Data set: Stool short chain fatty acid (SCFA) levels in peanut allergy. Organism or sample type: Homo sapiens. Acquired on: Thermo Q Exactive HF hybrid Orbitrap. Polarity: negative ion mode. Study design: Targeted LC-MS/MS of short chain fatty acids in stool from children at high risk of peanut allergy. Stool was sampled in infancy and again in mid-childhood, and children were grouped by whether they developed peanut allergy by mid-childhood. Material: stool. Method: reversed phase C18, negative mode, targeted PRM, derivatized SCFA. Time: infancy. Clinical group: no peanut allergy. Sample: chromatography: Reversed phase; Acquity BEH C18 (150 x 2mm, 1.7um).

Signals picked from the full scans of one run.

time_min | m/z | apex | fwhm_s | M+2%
4.77 | 256.0401 | 1.9e4 | 4 | -
4.77 | 233.1226 | 1.2e4 | 5 | -
4.77 | 166.8940 | 6.0e3 | 19 | -
4.77 | 225.0620 | 5.9e3 | 3 | -
4.77 | 194.9328 | 5.7e3 | 4 | -
4.77 | 207.9844 | 1.3e4 | 24 | -
4.77 | 191.9308 | 6.5e3 | 3 | -
4.77 | 273.8849 | 5.7e3 | 3 | -
4.78 | 241.1195 | 1.7e4 | 3 | -
4.78 | 273.0173 | 7.5e3 | 10 | -
4.78 | 195.9273 | 6.6e3 | 2 | -
4.78 | 213.1040 | 5.9e3 | 7 | -
4.78 | 253.9040 | 5.5e3 | 3 | -
4.78 | 200.9330 | 6.4e3 | 8 | -
4.79 | 191.0195 | 1.1e4 | 34 | -
4.79 | 194.9056 | 8.5e3 | 27 | -
4.79 | 344.8225 | 6.9e3 | 12 | -
4.79 | 207.8793 | 6.3e3 | 3 | -
4.79 | 188.9072 | 5.8e3 | 3 | -
4.79 | 237.8713 | 5.5e3 | 2 | -
4.79 | 327.8599 | 6.9e3 | 17 | -
4.79 | 333.9301 | 5.8e3 | 14 | -
4.79 | 362.9417 | 5.6e3 | 3 | -
4.79 | 196.0725 | 5.5e3 | 3 | -
4.79 | 235.9624 | 5.4e3 | 2 | -
4.80 | 308.9167 | 6.7e3 | 2 | -
4.80 | 298.9406 | 6.3e3 | 4 | -
4.80 | 181.9315 | 5.6e3 | 3 | -
4.80 | 194.0568 | 1.3e4 | 5 | -
4.80 | 287.0639 | 1.2e4 | 4 | -
4.80 | 248.9002 | 7.6e3 | 35 | -
4.80 | 368.8902 | 5.8e3 | 1 | -
4.80 | 312.1036 | 5.5e3 | 3 | -
4.81 | 323.9012 | 8.2e3 | 17 | -
4.81 | 206.9885 | 6.8e3 | 4 | -
4.81 | 162.9330 | 5.6e3 | 2 | -
4.81 | 159.9385 | 1.1e4 | 55 | -
4.81 | 262.0418 | 7.8e3 | 2 | -
4.81 | 214.0485 | 6.4e3 | 14 | -
4.81 | 252.9961 | 6.0e3 | 8 | -
4.82 | 228.9030 | 6.6e3 | 11 | -
4.82 | 294.9863 | 5.8e3 | 6 | -
4.82 | 260.0448 | 1.6e4 | 5 | -
4.82 | 296.8907 | 6.4e3 | 2 | -
4.82 | 256.8899 | 6.0e3 | 9 | -
4.82 | 200.9193 | 5.9e3 | 8 | -
4.82 | 240.9029 | 5.9e3 | 3 | -
4.82 | 276.9920 | 5.4e3 | 2 | -
4.82 | 357.8580 | 8.6e3 | 13 | -
4.82 | 179.8918 | 6.8e3 | 7 | -
4.82 | 200.9978 | 6.0e3 | 2 | -
4.82 | 181.8384 | 5.9e3 | 5 | -
4.82 | 197.0757 | 5.8e3 | 3 | -
4.82 | 218.8660 | 5.7e3 | 7 | -
4.82 | 194.9328 | 5.4e3 | 1 | -
4.83 | 268.0580 | 2.0e4 | 3 | -
4.83 | 352.1270 | 8.5e3 | 3 | -
4.83 | 227.9129 | 7.8e3 | 30 | -
4.83 | 252.8840 | 5.6e3 | 4 | -
4.83 | 251.1152 | 1.3e4 | 3 | -
4.83 | 309.0847 | 8.4e3 | 3 | -
4.83 | 292.0557 | 7.4e3 | 3 | -
4.83 | 172.8315 | 6.9e3 | 41 | -
4.83 | 222.9062 | 6.5e3 | 23 | -
4.83 | 245.0127 | 6.5e3 | 3 | -
4.83 | 175.9413 | 6.2e3 | 8 | -
4.83 | 264.9097 | 5.8e3 | 9 | -
4.84 | 353.8573 | 8.7e3 | 14 | -
4.84 | 273.9237 | 8.6e3 | 26 | -
4.84 | 174.8284 | 7.1e3 | 3 | -
4.84 | 225.0619 | 6.9e3 | 6 | -
4.84 | 222.9157 | 6.3e3 | 5 | -
4.84 | 159.0848 | 6.2e3 | 3 | -
4.84 | 210.9403 | 6.0e3 | 8 | -
4.84 | 186.8923 | 5.9e3 | 6 | -
4.84 | 332.8474 | 5.6e3 | 2 | -
4.84 | 328.9741 | 6.0e3 | 2 | -
4.85 | 182.9769 | 6.1e3 | 5 | -
4.85 | 249.0195 | 5.8e3 | 11 | -
4.85 | 315.1106 | 9.5e3 | 2 | -
4.85 | 187.0384 | 5.6e3 | 6 | -
4.86 | 255.8820 | 5.7e3 | 10 | -
4.86 | 240.8709 | 9.6e3 | 30 | -
4.86 | 191.9310 | 7.1e3 | 2 | -
4.86 | 200.9330 | 5.6e3 | 5 | -
4.86 | 346.8026 | 5.6e3 | 2 | -
4.86 | 253.8196 | 5.4e3 | 7 | -
4.87 | 217.0129 | 5.4e3 | 2 | -
4.87 | 174.8281 | 7.5e3 | 2 | -
4.87 | 257.0057 | 5.8e3 | 9 | -
4.87 | 255.9514 | 5.7e3 | 3 | -
4.87 | 254.9901 | 5.4e3 | 6 | -
4.87 | 150.9337 | 6.5e3 | 13 | -
4.87 | 172.9575 | 6.1e3 | 3 | -
4.88 | 394.0569 | 1.1e4 | 6 | -
4.88 | 191.9301 | 5.8e3 | 3 | -
4.88 | 317.0071 | 5.6e3 | 4 | -
4.88 | 175.9240 | 6.6e3 | 21 | -
4.89 | 233.9127 | 5.4e3 | 3 | -
4.89 | 200.8806 | 6.0e3 | 5 | -
